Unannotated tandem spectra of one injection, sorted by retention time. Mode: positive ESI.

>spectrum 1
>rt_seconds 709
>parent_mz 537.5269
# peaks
#1 124.0841:2.3
#2 281.2906:16.3
#3 282.2749:100.0
#4 283.2776:20.9
#5 299.3008:15.7
#6 300.3040:3.7
#7 537.5280:2.8
//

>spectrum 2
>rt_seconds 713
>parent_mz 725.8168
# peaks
#1 117.0884:3.5
#2 123.0394:9.9
#3 123.0778:2.7
#4 137.0556:3.3
#5 179.0641:3.1
#6 181.0829:5.0
#7 197.0745:4.1
#8 209.0752:4.3
#9 211.0903:4.0
#10 223.0894:2.7
#11 237.1043:5.3
#12 251.0839:2.5
#13 253.1370:2.7
#14 255.1144:4.9
#15 267.1151:4.0
#16 329.1495:4.9
#17 341.1518:2.6
#18 349.1940:2.7
#19 367.1638:4.3
#20 369.1797:3.2
#21 381.1721:3.4
#22 385.1794:3.7
#23 397.1774:3.3
#24 399.1896:2.7
#25 409.2603:2.9
#26 425.2100:2.7
#27 438.2847:2.8
#28 447.2837:2.7
#29 467.2981:2.7
#30 505.3273:3.0
#31 551.3224:3.7
#32 685.4284:2.5
#33 722.2042:2.8
#34 722.4709:3.6
#35 723.3273:2.5
#36 725.8171:100.0
//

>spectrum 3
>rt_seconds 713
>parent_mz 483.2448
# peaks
#1 97.0625:11.5
#2 115.0731:11.7
#3 121.0596:13.3
#4 123.0406:63.6
#5 123.0796:20.4
#6 124.0852:100.0
#7 125.0191:13.7
#8 125.0568:13.9
#9 137.0547:13.4
#10 139.0721:18.6
#11 151.0712:11.7
#12 161.0922:11.9
#13 163.0704:27.4
#14 177.0842:21.9
#15 179.0659:23.3
#16 179.1024:11.8
#17 181.0793:26.5
#18 195.0953:30.6
#19 197.0752:16.4
#20 209.0735:22.0
#21 223.0900:26.8
#22 235.0876:14.0
#23 235.1269:17.5
#24 237.1063:43.9
#25 251.1201:23.3
#26 255.1172:23.5
#27 267.1196:16.6
#28 277.1340:26.2
#29 283.1126:11.9
#30 293.1302:13.6
#31 293.1660:12.4
#32 295.1484:21.2
#33 309.1611:12.8
#34 351.1725:17.7
#35 481.2397:23.7
#36 483.2499:17.4
//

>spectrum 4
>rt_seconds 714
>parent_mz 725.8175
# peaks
#1 123.0401:2.9
#2 123.0777:3.0
#3 137.0561:5.4
#4 139.0731:2.4
#5 177.0864:2.5
#6 181.0791:4.7
#7 193.0793:2.9
#8 195.0942:3.5
#9 197.0746:3.7
#10 209.0752:4.5
#11 223.0908:2.8
#12 237.1063:2.8
#13 251.1204:3.3
#14 253.1018:2.3
#15 255.1138:3.8
#16 283.1091:2.4
#17 323.1398:3.2
#18 329.1531:6.1
#19 341.1495:3.5
#20 351.1375:2.3
#21 351.1676:2.2
#22 353.1830:2.3
#23 369.1827:3.4
#24 383.1942:2.3
#25 385.1741:3.2
#26 389.2454:2.8
#27 399.1950:2.3
#28 403.1885:2.7
#29 407.1956:2.2
#30 409.2550:3.4
#31 423.1931:2.3
#32 495.2512:2.2
#33 563.3666:2.1
#34 679.4412:2.2
#35 685.4199:2.9
#36 725.8160:100.0
//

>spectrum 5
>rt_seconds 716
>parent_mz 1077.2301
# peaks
#1 101.0954:0.8
#2 117.0891:3.2
#3 157.1026:1.7
#4 175.1282:4.2
#5 186.1214:1.2
#6 197.0786:1.0
#7 233.1713:1.5
#8 244.1658:1.4
#9 273.1852:1.1
#10 313.1973:0.9
#11 325.1640:1.0
#12 371.1590:1.3
#13 389.2488:1.2
#14 447.2841:1.9
#15 505.3253:1.3
#16 563.3716:1.5
#17 619.3786:1.1
#18 621.4118:1.6
#19 679.4506:1.5
#20 737.4935:2.7
#21 795.5234:1.7
#22 796.5272:1.0
#23 797.5223:0.9
#24 853.5768:1.7
#25 854.5770:1.4
#26 911.6101:1.6
#27 912.6302:0.9
#28 969.6539:1.6
#29 970.6598:1.3
#30 1027.7100:0.9
#31 1028.6740:1.0
#32 1073.6949:0.9
#33 1075.0549:1.4
#34 1075.3867:1.1
#35 1075.7150:4.5
#36 1077.2281:100.0
//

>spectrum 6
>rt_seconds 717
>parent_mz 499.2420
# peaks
#1 109.1002:15.1
#2 121.0591:19.8
#3 123.0400:100.0
#4 123.0774:32.9
#5 124.0830:41.5
#6 137.0539:31.7
#7 151.0717:14.3
#8 163.0718:20.8
#9 179.0648:30.6
#10 179.1022:25.9
#11 181.0808:42.4
#12 183.0590:29.9
#13 193.0797:33.3
#14 195.0952:24.8
#15 197.0750:23.6
#16 209.0770:20.8
#17 221.1110:19.2
#18 223.0897:27.7
#19 235.1324:18.1
#20 237.1061:37.5
#21 253.1018:14.3
#22 255.1155:38.8
#23 267.1156:16.2
#24 269.1319:19.2
#25 281.1298:13.7
#26 283.1095:13.2
#27 293.1685:19.6
#28 295.1444:17.6
#29 307.1469:13.3
#30 309.1618:27.0
#31 325.1587:13.5
#32 351.1706:16.4
#33 369.1823:18.6
#34 497.2316:14.3
#35 497.2610:16.2
#36 499.2404:15.5
//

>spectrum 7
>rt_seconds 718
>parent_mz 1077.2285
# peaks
#1 99.0779:0.9
#2 100.0829:0.8
#3 117.0895:2.1
#4 123.0389:0.8
#5 157.1164:1.3
#6 175.1290:2.1
#7 186.1205:2.1
#8 209.0769:0.8
#9 215.1444:1.0
#10 233.1726:1.9
#11 244.1624:0.9
#12 269.1327:1.0
#13 273.1826:1.7
#14 291.2107:0.8
#15 302.2009:1.2
#16 389.2412:2.3
#17 447.2888:1.7
#18 505.3240:2.3
#19 563.3683:1.7
#20 585.2567:0.8
#21 622.3931:0.9
#22 679.4608:2.2
#23 737.4912:2.2
#24 738.5165:0.8
#25 795.5347:2.2
#26 853.5710:1.7
#27 854.5710:0.9
#28 911.6038:1.1
#29 969.6454:1.5
#30 1027.7148:0.8
#31 1074.7460:1.4
#32 1075.2537:2.3
#33 1075.3881:1.5
#34 1075.5372:1.3
#35 1075.7108:3.7
#36 1077.2280:100.0
//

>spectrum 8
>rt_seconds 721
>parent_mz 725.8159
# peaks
#1 117.0881:1.4
#2 123.0398:4.2
#3 137.0538:2.6
#4 138.0609:1.5
#5 179.0624:1.7
#6 181.0799:1.9
#7 183.0575:1.8
#8 193.0788:1.7
#9 195.0948:1.8
#10 197.0733:2.5
#11 209.0743:2.5
#12 223.0877:2.4
#13 235.1269:1.4
#14 237.1078:2.5
#15 239.0856:1.4
#16 251.1219:1.4
#17 253.0987:1.9
#18 255.1140:2.8
#19 293.1272:1.4
#20 295.1446:1.9
#21 329.1512:2.5
#22 353.1481:1.5
#23 365.1833:1.5
#24 369.1820:1.9
#25 380.2365:1.5
#26 381.1836:2.0
#27 387.1893:2.7
#28 409.2136:1.5
#29 409.2567:3.1
#30 425.2028:2.0
#31 438.2798:2.5
#32 447.2824:1.5
#33 505.3254:1.5
#34 563.3674:1.5
#35 679.4471:1.5
#36 725.8146:100.0
//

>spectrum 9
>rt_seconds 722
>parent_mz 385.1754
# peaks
#1 97.0621:9.2
#2 99.0412:7.9
#3 109.0995:7.6
#4 121.0598:12.4
#5 123.0385:54.4
#6 123.0781:17.3
#7 125.0189:7.4
#8 135.1128:6.2
#9 137.0552:17.3
#10 137.0932:10.6
#11 138.0647:9.5
#12 139.0687:8.2
#13 163.0703:8.1
#14 164.0777:12.2
#15 165.0491:11.4
#16 165.0815:5.6
#17 169.0785:5.9
#18 177.0860:8.3
#19 179.0644:14.2
#20 179.1027:7.1
#21 181.0804:18.5
#22 183.0586:36.5
#23 193.0805:12.6
#24 195.0932:8.3
#25 197.0750:19.2
#26 209.0738:10.6
#27 219.0947:6.1
#28 221.1055:7.8
#29 225.0717:10.0
#30 237.1016:13.1
#31 253.1001:8.1
#32 255.1151:100.0
#33 256.1232:5.9
#34 383.1577:9.5
#35 383.1948:14.8
#36 385.1727:6.4
//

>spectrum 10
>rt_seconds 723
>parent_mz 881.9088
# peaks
#1 99.0799:3.2
#2 117.0893:6.1
#3 123.0381:6.6
#4 123.0771:2.8
#5 137.0559:3.2
#6 139.0711:2.6
#7 157.1189:2.8
#8 186.1200:3.2
#9 195.0970:2.9
#10 197.0744:6.6
#11 209.0751:2.3
#12 223.0890:3.6
#13 233.1707:2.8
#14 237.1020:2.9
#15 255.1158:4.1
#16 255.1460:2.4
#17 267.1146:3.8
#18 283.1075:3.0
#19 329.1512:3.1
#20 381.1856:2.4
#21 383.1933:2.6
#22 415.1805:2.3
#23 431.1849:2.5
#24 443.2134:3.0
#25 455.2140:2.7
#26 461.2217:6.0
#27 479.2458:2.7
#28 501.2242:2.8
#29 878.5667:2.4
#30 879.0555:2.6
#31 879.4592:2.8
#32 879.5626:2.3
#33 880.4016:2.3
#34 881.9091:100.0
//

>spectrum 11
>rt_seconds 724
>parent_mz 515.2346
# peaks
#1 97.0631:18.6
#2 111.0786:14.5
#3 123.0394:100.0
#4 123.0767:25.1
#5 123.1147:15.0
#6 137.0544:34.8
#7 138.0587:15.1
#8 139.0725:21.7
#9 163.0692:15.8
#10 177.0831:20.5
#11 179.0639:17.9
#12 179.0990:18.8
#13 181.0807:48.9
#14 183.0565:36.9
#15 193.0792:39.7
#16 195.0943:61.2
#17 197.0742:58.3
#18 207.0954:17.5
#19 209.0725:55.8
#20 211.0876:29.5
#21 221.1084:17.9
#22 223.0878:20.5
#23 235.1254:17.7
#24 237.1031:39.8
#25 253.0960:20.8
#26 253.1332:20.6
#27 255.1141:43.9
#28 267.1153:40.8
#29 269.1293:18.0
#30 295.1427:20.3
#31 309.1617:23.5
#32 311.1381:17.2
#33 313.1542:14.6
#34 325.1552:20.3
#35 513.2529:33.5
#36 515.2350:18.1
//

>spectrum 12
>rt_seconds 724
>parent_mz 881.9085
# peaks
#1 115.0716:2.3
#2 117.0876:3.0
#3 123.0385:5.5
#4 137.0545:5.3
#5 175.1300:2.9
#6 179.1050:2.3
#7 181.0807:2.8
#8 193.0768:2.3
#9 195.0969:2.7
#10 197.0743:3.8
#11 209.0739:4.2
#12 211.0904:4.0
#13 223.0885:2.1
#14 251.1194:3.9
#15 253.0990:2.3
#16 255.1146:3.2
#17 267.1169:3.4
#18 295.1474:4.9
#19 311.1390:2.3
#20 313.1964:2.1
#21 329.1508:2.8
#22 387.1886:2.7
#23 425.2023:2.1
#24 455.2180:2.8
#25 459.2110:3.9
#26 461.2224:4.3
#27 471.2089:2.6
#28 483.2097:2.1
#29 487.2040:2.1
#30 489.2121:2.4
#31 505.2124:2.2
#32 679.4465:2.3
#33 878.5552:2.7
#34 878.8007:3.1
#35 879.4612:2.2
#36 881.9076:100.0
//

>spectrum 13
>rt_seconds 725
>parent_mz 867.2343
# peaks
#1 97.0630:2.8
#2 99.0782:2.6
#3 123.0395:5.6
#4 137.0529:4.9
#5 163.0679:2.8
#6 175.1291:4.3
#7 181.0802:2.5
#8 193.0805:3.4
#9 195.0947:4.0
#10 197.0766:4.8
#11 211.0851:2.5
#12 235.1261:2.6
#13 237.1046:3.5
#14 251.1243:2.8
#15 255.1146:3.7
#16 267.1146:3.7
#17 311.1392:2.6
#18 323.1413:2.4
#19 329.1445:2.5
#20 387.1887:4.6
#21 389.2471:3.1
#22 403.1853:4.2
#23 415.1845:2.8
#24 427.2214:2.4
#25 443.2143:3.1
#26 453.1947:2.4
#27 473.2191:2.7
#28 489.2217:2.9
#29 505.3149:2.8
#30 737.4739:4.3
#31 863.2348:2.7
#32 864.5541:3.4
#33 864.7910:5.2
#34 865.2952:3.2
#35 865.4203:2.5
#36 867.2321:100.0
//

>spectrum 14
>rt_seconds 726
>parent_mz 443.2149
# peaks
#1 119.0820:11.9
#2 123.0392:100.0
#3 123.0779:19.6
#4 124.0850:39.0
#5 137.0558:27.8
#6 137.0934:13.6
#7 138.0607:18.8
#8 139.0715:11.8
#9 153.0865:15.5
#10 163.0688:14.1
#11 165.0494:25.0
#12 179.0638:34.2
#13 179.1006:13.6
#14 181.0788:44.6
#15 183.0578:38.8
#16 193.0784:23.2
#17 195.0943:27.8
#18 197.0741:50.4
#19 209.0756:60.5
#20 209.1125:11.6
#21 211.0885:19.1
#22 223.0893:17.5
#23 225.0699:11.4
#24 235.1236:25.8
#25 237.1057:60.4
#26 237.1411:25.4
#27 239.0845:24.2
#28 251.0815:11.6
#29 251.1209:19.3
#30 253.0991:22.9
#31 255.1146:55.6
#32 295.1442:18.6
#33 311.1381:32.7
#34 313.1504:21.8
#35 441.2008:19.3
#36 443.2199:28.4
//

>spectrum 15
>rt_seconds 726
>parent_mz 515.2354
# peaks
#1 121.0602:11.9
#2 123.0385:100.0
#3 123.0786:10.9
#4 137.0546:48.0
#5 137.0948:13.3
#6 139.0720:13.6
#7 153.0508:11.4
#8 165.0496:14.2
#9 177.0846:22.3
#10 179.0618:31.9
#11 179.1023:28.2
#12 180.0714:13.1
#13 181.0801:58.5
#14 183.0583:14.3
#15 193.0802:18.6
#16 195.0965:22.5
#17 197.0740:36.8
#18 209.0731:44.4
#19 211.0866:24.3
#20 223.0883:26.6
#21 235.1245:19.3
#22 237.1066:55.6
#23 249.1038:16.8
#24 251.1206:24.7
#25 253.0965:20.1
#26 253.1331:18.5
#27 255.1164:44.4
#28 267.1144:25.5
#29 269.1289:14.3
#30 271.1078:15.1
#31 309.1222:11.7
#32 309.1603:17.5
#33 311.1417:18.8
#34 325.1548:28.2
#35 513.2577:23.5
#36 513.3400:11.8
//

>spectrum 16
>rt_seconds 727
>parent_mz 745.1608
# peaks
#1 123.0385:8.0
#2 137.0544:2.7
#3 179.1008:2.4
#4 181.0789:6.1
#5 183.0611:2.6
#6 186.1194:2.7
#7 193.0802:2.6
#8 195.0957:3.4
#9 197.0733:5.7
#10 209.0726:5.5
#11 223.0878:4.2
#12 237.1042:3.4
#13 255.1155:6.0
#14 267.1150:3.7
#15 311.1373:3.4
#16 329.1492:6.8
#17 343.1642:3.0
#18 351.1706:2.3
#19 353.1527:2.4
#20 367.1649:2.5
#21 369.1774:3.4
#22 381.1810:3.0
#23 385.1722:5.5
#24 387.1894:5.6
#25 397.1723:2.8
#26 403.1855:2.7
#27 415.1885:2.6
#28 425.2028:3.3
#29 427.2197:2.9
#30 438.2759:2.3
#31 441.2017:2.5
#32 443.2112:4.1
#33 447.2837:2.5
#34 743.3693:3.7
#35 743.4689:3.7
#36 745.1603:100.0
//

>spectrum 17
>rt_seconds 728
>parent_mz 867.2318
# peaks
#1 123.0405:8.1
#2 137.0540:5.1
#3 157.0986:3.3
#4 177.0849:3.1
#5 181.0805:3.7
#6 195.0939:3.9
#7 197.0748:4.0
#8 209.0741:4.4
#9 221.1116:3.2
#10 233.1709:3.4
#11 237.1059:3.5
#12 251.1183:3.2
#13 255.1137:4.4
#14 267.1146:4.2
#15 269.1294:4.1
#16 283.1088:2.7
#17 309.1244:3.1
#18 371.2318:2.7
#19 380.2408:3.0
#20 399.1920:3.8
#21 409.2105:3.1
#22 413.1694:3.1
#23 425.2058:2.9
#24 431.1793:3.3
#25 439.2213:3.9
#26 443.2083:4.3
#27 459.2123:3.5
#28 489.2174:3.7
#29 864.5421:5.7
#30 864.7971:5.5
#31 865.0493:4.1
#32 865.2946:3.6
#33 865.3970:3.3
#34 865.5499:3.5
#35 867.2320:100.0
//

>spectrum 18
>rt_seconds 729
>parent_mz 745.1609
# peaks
#1 117.0881:2.4
#2 123.0391:6.6
#3 137.0543:3.3
#4 181.0804:3.1
#5 183.0587:2.2
#6 193.0787:2.0
#7 195.0959:2.9
#8 197.0740:6.2
#9 209.0744:5.1
#10 211.0895:2.0
#11 223.0908:2.2
#12 237.1049:3.7
#13 251.1202:2.7
#14 253.0994:2.5
#15 253.1328:2.4
#16 255.1144:4.1
#17 256.1185:2.1
#18 267.1133:4.6
#19 295.1441:2.2
#20 311.1395:2.5
#21 325.1558:2.1
#22 329.1501:4.5
#23 369.1808:2.5
#24 381.1788:2.0
#25 383.1951:2.5
#26 385.1719:4.2
#27 387.1902:4.8
#28 389.2444:2.0
#29 399.1922:2.2
#30 415.1843:2.4
#31 439.2164:2.3
#32 441.2054:2.8
#33 443.2195:3.7
#34 743.3732:2.4
#35 743.4781:3.5
#36 745.1604:100.0
//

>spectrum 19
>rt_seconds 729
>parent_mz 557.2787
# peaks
#1 121.0597:19.5
#2 123.0385:100.0
#3 123.0777:20.2
#4 137.0538:35.3
#5 177.0840:34.8
#6 179.0654:26.0
#7 179.1010:24.5
#8 181.0795:62.3
#9 193.0786:26.5
#10 195.0950:60.4
#11 197.0742:50.6
#12 209.0735:39.9
#13 211.0891:20.7
#14 223.0896:48.7
#15 235.1266:47.6
#16 237.1039:50.7
#17 239.1166:25.7
#18 251.1173:29.0
#19 253.0995:24.7
#20 253.1384:29.1
#21 255.1131:56.0
#22 267.1160:37.1
#23 269.1308:24.9
#24 277.1341:22.0
#25 283.1116:21.8
#26 293.1314:21.4
#27 295.1452:56.3
#28 297.1239:24.2
#29 309.1230:19.5
#30 309.1604:24.7
#31 311.1411:31.2
#32 313.1559:43.9
#33 323.1377:26.5
#34 329.1494:20.7
#35 555.2686:34.5
#36 557.2870:23.2
//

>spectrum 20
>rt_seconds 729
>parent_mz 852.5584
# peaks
#1 117.0896:4.7
#2 123.0391:10.0
#3 137.0538:6.7
#4 169.0827:3.1
#5 179.1006:3.0
#6 181.0805:5.0
#7 186.1208:2.8
#8 193.0802:4.3
#9 197.0751:8.3
#10 209.0749:9.5
#11 211.0880:3.8
#12 223.0885:4.2
#13 237.1051:4.5
#14 251.1188:3.8
#15 255.1138:6.8
#16 267.1148:3.6
#17 323.1402:3.2
#18 329.1553:3.0
#19 383.1629:2.9
#20 387.1937:4.1
#21 399.1903:3.3
#22 403.1865:4.6
#23 415.1885:5.0
#24 437.2124:3.3
#25 443.2144:4.3
#26 453.2042:2.8
#27 455.2086:3.2
#28 459.2134:2.8
#29 473.2255:3.8
#30 848.8077:3.7
#31 849.0609:5.9
#32 849.3046:3.9
#33 849.5289:3.6
#34 849.7984:3.3
#35 850.0364:4.3
#36 852.5574:100.0
//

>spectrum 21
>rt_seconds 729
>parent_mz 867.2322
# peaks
#1 117.0878:6.1
#2 123.0382:4.3
#3 137.0554:6.0
#4 153.0862:3.2
#5 181.0787:6.6
#6 193.0795:3.7
#7 197.0727:5.0
#8 209.0703:4.8
#9 211.0889:3.1
#10 225.0669:2.8
#11 237.1044:6.8
#12 239.0853:2.9
#13 251.1209:3.5
#14 255.1148:3.9
#15 283.1090:3.4
#16 293.1314:2.9
#17 295.1443:3.7
#18 311.1375:3.0
#19 329.1480:3.4
#20 367.1683:2.9
#21 381.1790:3.5
#22 395.1958:3.8
#23 443.2170:3.7
#24 447.2852:3.1
#25 459.2102:3.8
#26 477.2262:3.7
#27 489.2130:3.0
#28 863.5827:2.9
#29 864.5433:3.9
#30 864.7982:6.5
#31 865.0441:7.8
#32 865.2979:6.1
#33 865.4139:2.9
#34 865.4621:3.3
#35 865.5491:6.8
#36 867.2321:100.0
//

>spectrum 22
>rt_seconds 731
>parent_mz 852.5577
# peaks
#1 117.0888:4.4
#2 123.0386:11.5
#3 137.0555:4.4
#4 181.0800:7.2
#5 186.1200:4.0
#6 195.0956:3.4
#7 197.0748:9.6
#8 209.0723:4.6
#9 223.0869:3.7
#10 237.1025:4.5
#11 239.0849:3.5
#12 251.1162:3.5
#13 253.0990:4.6
#14 255.1109:6.1
#15 267.1156:5.2
#16 313.1584:4.3
#17 387.1898:4.4
#18 411.1945:3.5
#19 415.1823:5.4
#20 425.2001:3.4
#21 443.2120:3.9
#22 453.1957:3.4
#23 455.2188:3.4
#24 459.2092:5.4
#25 461.2253:4.8
#26 473.2268:3.3
#27 475.2030:3.6
#28 477.2172:3.9
#29 848.8019:5.0
#30 849.0435:6.0
#31 849.3053:6.4
#32 849.5438:5.5
#33 850.0496:3.3
#34 850.2883:3.3
#35 850.5339:3.7
#36 852.5566:100.0
//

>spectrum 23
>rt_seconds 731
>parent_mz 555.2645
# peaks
#1 121.0593:27.5
#2 123.0382:100.0
#3 137.0531:58.4
#4 177.0839:27.1
#5 179.0641:32.7
#6 179.1001:29.4
#7 181.0790:82.3
#8 193.0784:38.6
#9 195.0946:58.6
#10 197.0737:56.9
#11 207.0947:24.7
#12 209.0743:42.9
#13 211.0879:26.2
#14 223.0883:50.5
#15 235.1274:42.6
#16 237.1040:55.9
#17 251.1176:59.0
#18 253.0964:24.1
#19 255.1154:64.2
#20 267.1146:31.8
#21 269.1303:20.8
#22 281.1263:29.9
#23 283.1042:21.9
#24 295.1079:28.0
#25 295.1444:48.1
#26 309.1200:21.9
#27 309.1591:34.9
#28 311.1382:40.2
#29 313.1559:26.3
#30 323.1407:28.0
#31 329.1499:24.8
#32 425.2058:20.7
#33 551.6183:25.8
#34 552.6243:41.7
#35 553.2815:32.6
#36 555.2718:37.4
//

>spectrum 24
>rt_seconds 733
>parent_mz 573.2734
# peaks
#1 123.0394:70.8
#2 137.0547:29.8
#3 153.0497:13.1
#4 177.0865:13.8
#5 179.0637:19.6
#6 181.0792:58.2
#7 183.0585:27.2
#8 193.0787:20.5
#9 193.1136:11.7
#10 195.0936:31.3
#11 197.0727:51.1
#12 209.0721:27.4
#13 211.0905:26.1
#14 223.0890:19.2
#15 235.1263:15.3
#16 237.1045:39.1
#17 239.0837:15.0
#18 251.1189:24.1
#19 253.0969:18.8
#20 255.1141:46.1
#21 265.1346:13.4
#22 267.1151:26.6
#23 269.1294:22.7
#24 271.1078:11.7
#25 283.1068:12.2
#26 295.1440:21.1
#27 297.1225:12.4
#28 311.1375:17.2
#29 313.1522:23.1
#30 325.1550:15.2
#31 327.1330:20.8
#32 329.1483:100.0
#33 341.1498:12.5
#34 571.2651:21.1
#35 571.4496:17.0
#36 571.4873:20.6
//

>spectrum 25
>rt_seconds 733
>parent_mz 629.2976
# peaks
#1 121.0599:15.4
#2 123.0384:77.4
#3 137.0542:38.6
#4 138.0610:14.3
#5 165.0472:17.5
#6 177.0848:16.1
#7 179.0649:21.2
#8 181.0784:49.0
#9 183.0578:22.3
#10 195.0935:37.3
#11 197.0723:41.4
#12 207.0921:15.8
#13 209.0749:38.7
#14 211.0899:19.1
#15 223.0878:24.5
#16 237.1030:37.0
#17 251.0822:15.8
#18 253.0989:29.0
#19 253.1337:14.8
#20 255.1134:46.4
#21 267.1120:36.2
#22 295.1472:25.5
#23 297.1253:15.2
#24 311.1400:26.6
#25 313.1527:35.9
#26 323.1394:26.8
#27 325.1530:29.4
#28 327.1333:17.5
#29 329.1491:100.0
#30 339.1332:18.2
#31 341.1486:29.6
#32 343.1682:18.5
#33 357.1442:17.7
#34 369.1756:22.1
#35 385.1727:18.2
#36 627.3049:17.7
//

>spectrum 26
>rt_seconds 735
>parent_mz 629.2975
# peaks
#1 123.0386:63.1
#2 137.0532:49.7
#3 177.0839:13.8
#4 179.0621:14.5
#5 179.1011:18.3
#6 181.0785:38.0
#7 183.0572:15.5
#8 193.0794:18.4
#9 195.0941:35.6
#10 197.0731:48.9
#11 209.0731:40.2
#12 223.0866:13.4
#13 235.1263:19.3
#14 237.1038:45.1
#15 239.1160:13.7
#16 251.1169:16.4
#17 253.0994:24.8
#18 253.1350:20.2
#19 255.1142:37.2
#20 267.1145:20.1
#21 279.1167:14.6
#22 283.1132:16.2
#23 295.1441:33.9
#24 297.1182:13.1
#25 307.1462:13.2
#26 309.1251:21.9
#27 309.1582:15.6
#28 311.1378:33.2
#29 313.1526:31.4
#30 323.1395:44.1
#31 325.1539:26.1
#32 329.1498:100.0
#33 341.1487:44.5
#34 351.1684:15.2
#35 369.1817:27.7
#36 627.2859:27.0
//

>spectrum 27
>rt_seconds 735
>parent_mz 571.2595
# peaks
#1 123.0386:100.0
#2 137.0543:41.2
#3 138.0617:19.5
#4 139.0718:18.8
#5 151.0703:19.8
#6 177.0874:20.8
#7 179.0638:32.3
#8 179.1007:31.1
#9 181.0784:62.0
#10 193.0799:26.2
#11 195.0947:62.9
#12 197.0727:46.1
#13 209.0726:56.9
#14 211.0894:39.6
#15 221.1112:21.3
#16 223.0897:27.0
#17 235.1263:29.1
#18 237.1047:71.8
#19 239.0802:21.1
#20 253.0982:25.4
#21 253.1369:21.5
#22 255.1152:43.6
#23 267.1142:33.4
#24 281.1282:22.0
#25 283.1098:27.3
#26 295.1451:46.1
#27 297.1249:19.4
#28 309.1560:22.3
#29 311.1396:42.5
#30 313.1534:30.0
#31 323.1414:22.1
#32 325.1534:31.3
#33 329.1487:92.2
#34 341.1480:27.4
#35 381.1799:27.0
#36 569.2802:42.5
//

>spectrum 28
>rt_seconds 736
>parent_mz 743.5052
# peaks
#1 123.0384:98.1
#2 137.0536:60.4
#3 181.0785:72.9
#4 183.0589:33.8
#5 193.0788:43.9
#6 195.0962:62.5
#7 197.0732:85.8
#8 209.0731:77.1
#9 223.0886:44.5
#10 237.1043:62.3
#11 251.1211:42.2
#12 253.0987:38.8
#13 255.1125:56.1
#14 293.1294:32.6
#15 295.1407:31.6
#16 329.1472:69.8
#17 367.1625:35.3
#18 369.1792:46.2
#19 381.1832:44.3
#20 385.1747:60.7
#21 387.1901:54.8
#22 399.1893:32.0
#23 409.2575:45.9
#24 415.1823:30.3
#25 438.2791:47.6
#26 438.7770:31.5
#27 443.2112:31.4
#28 447.2778:50.3
#29 467.2963:44.8
#30 505.3216:32.4
#31 525.3318:31.5
#32 737.4853:30.9
#33 740.2237:49.7
#34 740.4728:100.0
#35 740.7181:37.0
#36 741.3354:41.8
//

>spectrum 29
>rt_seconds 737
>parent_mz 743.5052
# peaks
#1 117.0882:35.2
#2 123.0382:100.0
#3 137.0539:99.4
#4 179.0634:38.1
#5 181.0793:60.3
#6 183.0581:37.2
#7 193.0785:48.8
#8 195.0938:42.1
#9 197.0743:70.1
#10 209.0735:73.0
#11 223.0875:56.4
#12 237.1058:59.3
#13 251.1171:38.9
#14 255.1114:78.8
#15 295.1477:33.9
#16 329.1500:72.1
#17 369.1425:35.9
#18 381.1771:43.1
#19 383.1559:35.7
#20 385.1706:69.7
#21 387.1900:41.5
#22 399.1876:33.2
#23 409.2568:39.4
#24 437.1991:36.3
#25 438.2742:45.6
#26 441.1994:38.9
#27 443.2122:35.9
#28 447.2818:33.6
#29 467.2971:48.8
#30 505.3233:39.8
#31 525.3357:38.5
#32 612.3973:35.5
#33 739.9708:49.0
#34 740.2233:75.4
#35 740.4739:78.7
#36 740.7182:34.6
//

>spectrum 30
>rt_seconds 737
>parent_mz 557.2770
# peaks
#1 123.0384:91.5
#2 137.0541:48.1
#3 164.0776:18.9
#4 165.0490:18.2
#5 179.0630:38.7
#6 179.1009:20.0
#7 181.0801:100.0
#8 183.0575:26.1
#9 193.0793:39.0
#10 195.0949:73.8
#11 197.0739:52.2
#12 209.0727:44.9
#13 211.0873:36.8
#14 221.1097:30.7
#15 223.0871:32.6
#16 235.1230:34.4
#17 237.1046:62.0
#18 239.1234:18.6
#19 251.1168:32.2
#20 253.1355:23.4
#21 255.1141:53.6
#22 267.1136:27.5
#23 281.1293:28.0
#24 283.1076:24.1
#25 293.1654:24.2
#26 295.1078:25.0
#27 295.1456:32.1
#28 309.1231:19.2
#29 311.1354:33.7
#30 313.1549:29.4
#31 325.1499:17.4
#32 329.1475:30.6
#33 353.1848:16.9
#34 369.1791:18.2
#35 555.2631:42.2
#36 557.2781:37.0
//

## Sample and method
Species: Homo sapiens
Acquired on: maXis
Extract: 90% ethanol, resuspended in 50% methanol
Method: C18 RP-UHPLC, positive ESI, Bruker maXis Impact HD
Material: feces (swab extract)
Dataset: feeding study
MassIVE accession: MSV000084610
